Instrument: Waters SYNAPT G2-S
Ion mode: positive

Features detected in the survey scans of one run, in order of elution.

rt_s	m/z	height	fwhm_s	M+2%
202	650.492	3.3e3	25	-
202	757.784	6.1e2	23	-
202	114.971	5.6e2	53	-
202	199.181	5.3e2	36	-
206	239.088	3.5e3	12	-
206	271.150	5.4e2	15	-
210	214.917	8.5e2	196	-
214	273.166	4.8e3	16	-
219	229.140	2.5e3	28	-
219	780.393	9.4e2	20	-
219	288.921	6.0e2	129	-
219	714.871	5.8e2	33	-
222	780.596	9.8e2	25	-
222	243.120	8.0e2	16	-
230	142.965	6.7e2	25	-
230	653.489	6.3e2	23	-
230	784.385	5.4e2	23	-
238	114.966	1.3e3	23	-
242	207.985	4.1e2	125	-
247	179.064	1.0e4	16	-
250	185.114	4.0e3	16	-
262	240.884	4.2e2	33	-
266	125.986	1.4e3	246	-
266	257.135	1.2e3	25	-
266	301.074	7.6e2	180	-
283	755.372	2.4e3	28	-
283	755.128	1.5e3	28	-
283	208.943	8.6e2	238	-
286	755.116	9.6e2	28	-
298	245.894	9.8e2	148	-
298	114.969	8.1e2	23	-
298	381.080	4.1e2	44	-
303	140.995	4.7e2	116	-
306	780.789	6.8e2	43	-
306	158.962	6.3e2	208	-
306	161.096	5.7e2	44	-
306	220.934	5.1e2	68	-
306	117.935	4.2e2	216	-
311	218.927	6.5e2	112	-
311	230.890	4.8e2	64	-
